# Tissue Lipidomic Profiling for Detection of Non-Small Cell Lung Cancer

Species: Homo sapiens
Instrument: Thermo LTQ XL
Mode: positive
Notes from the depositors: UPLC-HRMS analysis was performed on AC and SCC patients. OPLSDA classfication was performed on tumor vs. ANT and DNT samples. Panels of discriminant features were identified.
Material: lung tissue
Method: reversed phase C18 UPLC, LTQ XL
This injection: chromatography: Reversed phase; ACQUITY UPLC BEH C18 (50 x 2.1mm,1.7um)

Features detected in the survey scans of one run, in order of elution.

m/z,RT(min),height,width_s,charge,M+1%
936.839,17.53,1.3e4,19,1,62
1032.897,17.53,1.3e4,9,1,86
1267.022,17.53,8.1e3,7,1,44
838.789,17.54,9.6e4,7,1,48
772.699,17.56,1.9e4,7,1,49
913.843,17.58,1.5e4,13,-,-
938.855,17.58,1.2e4,14,1,63
100.539,17.60,5.7e4,3,-,-
935.806,17.62,1.4e4,12,1,64
106.320,17.62,9.6e3,8,-,-
909.791,17.64,5.0e4,10,1,60
103.430,17.64,3.9e4,10,-,-
103.541,17.64,2.1e4,9,-,-
946.883,17.64,1.3e4,9,-,-
908.845,17.64,7.6e3,7,-,-
100.651,17.65,7.3e4,9,-,-
100.762,17.65,2.2e4,7,-,-
925.764,17.65,1.2e4,11,1,73
982.883,17.67,6.5e4,14,1,61
883.776,17.67,5.3e4,10,1,71
912.841,17.67,2.0e4,13,-,-
886.825,17.67,1.7e4,18,1,68
920.867,17.67,1.4e4,9,1,74
899.749,17.67,1.3e4,10,1,64
1286.359,17.67,7.3e3,6,2,117
857.760,17.69,2.9e4,8,1,55
873.733,17.69,8.6e3,6,1,56
1008.898,17.74,3.0e4,13,1,66
1034.913,17.74,1.3e4,10,1,77
197.233,17.74,9.2e3,10,-,-
836.810,17.76,4.9e4,7,1,59
862.826,17.76,4.3e4,8,1,62
918.851,17.76,1.9e4,10,1,54
888.840,17.76,9.5e3,11,1,70
892.836,17.78,3.8e4,9,1,51
810.793,17.80,1.6e4,7,1,58
103.112,17.82,7.4e4,102,-,-
866.820,17.82,2.7e4,9,1,61
774.714,17.82,8.5e3,7,1,58
940.871,17.83,8.7e3,11,1,65
984.900,17.85,7.2e4,9,1,57
914.857,17.85,8.8e3,11,1,61
103.654,17.87,1.1e4,7,-,-
100.763,17.91,2.0e4,8,-,-
100.875,17.91,1.2e4,7,-,-
911.806,17.93,1.3e4,8,-,-
